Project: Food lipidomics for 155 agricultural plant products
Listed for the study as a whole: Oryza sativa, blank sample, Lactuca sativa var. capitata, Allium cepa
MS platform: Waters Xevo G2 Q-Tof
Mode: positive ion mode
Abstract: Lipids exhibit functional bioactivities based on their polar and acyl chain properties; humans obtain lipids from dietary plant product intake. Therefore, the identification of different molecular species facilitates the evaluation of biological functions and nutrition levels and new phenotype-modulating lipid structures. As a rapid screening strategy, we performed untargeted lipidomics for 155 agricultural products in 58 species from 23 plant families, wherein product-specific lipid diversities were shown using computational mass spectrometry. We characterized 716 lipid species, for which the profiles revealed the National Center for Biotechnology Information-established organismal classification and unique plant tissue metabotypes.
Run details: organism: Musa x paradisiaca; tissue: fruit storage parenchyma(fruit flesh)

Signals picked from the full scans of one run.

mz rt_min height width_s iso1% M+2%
995.8971 9.37 7.5e2 2 - -
207.1549 9.37 3.1e2 2 - -
125.1049 9.38 5.7e2 2 - -
910.6546 9.38 5.3e2 3 - -
171.1505 9.38 5.1e2 6 - -
866.8134 9.38 5.0e2 2 - -
139.1253 9.38 3.0e2 2 - -
188.9578 9.38 1.1e3 5 - -
301.2140 9.38 9.3e2 3 - -
846.8076 9.38 5.6e2 4 - -
944.8705 9.39 4.4e2 2 - -
907.6532 9.39 5.4e2 6 57 -
820.8020 9.39 5.4e2 2 - -
562.5234 9.39 4.8e2 4 - -
823.7348 9.40 1.1e3 2 - -
690.5070 9.40 5.2e2 1 - -
861.8020 9.40 5.0e2 2 - -
844.7900 9.40 3.2e2 2 - -
888.8163 9.40 6.0e2 3 - -
207.1615 9.40 5.0e2 2 - -
972.8732 9.40 4.6e2 2 - -
171.1303 9.40 3.5e2 3 - -
449.3518 9.40 3.4e2 2 - -
921.8426 9.40 3.0e2 2 - -
279.1635 9.40 2.7e2 2 - -
859.8055 9.41 1.0e3 3 - -
930.8709 9.41 8.5e2 2 - -
423.4020 9.41 3.6e2 2 - -
823.7511 9.41 3.5e2 3 - -
688.4913 9.41 3.1e2 4 58 -
397.3913 9.41 9.1e2 1 - -
128.1076 9.41 5.3e2 2 - -
948.8734 9.41 4.2e2 2 - -
721.6630 9.41 3.4e2 2 - -
142.1212 9.41 3.0e2 4 - -
546.5139 9.41 8.6e2 3 - -
157.1344 9.41 4.0e2 2 - -
909.8013 9.41 3.0e2 3 - -
151.1225 9.42 4.1e2 1 - -
866.8110 9.42 4.1e2 2 - -
909.6514 9.42 6.7e2 5 - -
932.8701 9.42 5.7e2 2 - -
695.6587 9.42 4.7e2 3 - -
237.1838 9.42 4.7e2 3 - -
844.8007 9.42 4.7e2 3 54 -
398.3937 9.42 4.2e2 3 - -
1034.9578 9.42 2.9e2 2 - -
190.9607 9.43 6.6e2 2 - -
910.8053 9.43 3.5e2 3 - -
171.1289 9.43 3.5e2 2 - -
726.7167 9.43 8.1e2 4 - -
301.2198 9.43 6.5e2 5 - -
279.1592 9.43 5.9e2 3 - -
931.8414 9.43 5.0e2 3 - -
690.5076 9.43 4.4e2 3 - -
946.8420 9.44 6.5e2 2 - -
1021.9324 9.44 3.8e2 3 - -
824.7553 9.44 3.6e2 5 - -
397.3821 9.44 1.1e3 5 - -
167.0315 9.44 7.3e2 3 - -
909.7830 9.44 4.8e2 4 - -
942.8427 9.44 3.9e2 4 - -
876.7914 9.44 3.3e2 1 - -
423.3982 9.44 3.1e2 2 - -
171.1473 9.44 6.7e2 2 - -
910.6418 9.44 3.8e2 3 - -
838.8016 9.44 3.4e2 2 - -
946.8795 9.45 1.0e3 2 - -
183.1489 9.45 6.2e2 3 - -
129.1037 9.45 4.5e2 3 - -
907.6353 9.45 2.8e2 2 - -
167.0374 9.45 5.3e2 2 - -
195.1191 9.45 4.4e2 2 - -
919.8334 9.45 3.7e2 4 - -
727.7131 9.45 3.6e2 2 - -
971.8783 9.46 5.1e2 3 - -
139.1252 9.46 4.9e2 2 - -
866.8395 9.46 4.3e2 2 - -
830.7713 9.46 4.1e2 4 - -
714.4923 9.46 3.4e2 2 - -
982.8787 9.46 9.3e2 1 - -
933.8573 9.46 4.6e2 2 - -
736.6841 9.46 3.9e2 4 - -
945.8749 9.47 6.2e2 2 - -
171.1519 9.47 5.7e2 1 - -
1022.9089 9.47 7.5e2 5 - -
975.8758 9.47 3.7e2 2 - -
149.0210 9.48 7.4e2 2 - -
209.0814 9.48 3.3e2 2 - -
820.7594 9.48 4.4e2 1 - -
908.8781 9.48 2.8e2 2 - -
692.5205 9.48 2.8e2 2 - -
427.3744 9.49 7.2e2 8 - -
199.1742 9.49 4.3e2 5 - -
114.0921 9.49 3.0e2 3 - -
934.8752 9.49 2.9e2 4 - -
830.7846 9.49 2.9e2 2 - -
694.6407 9.49 6.0e2 2 - -
695.6675 9.49 4.2e2 3 - -
129.1050 9.50 4.8e2 5 - -
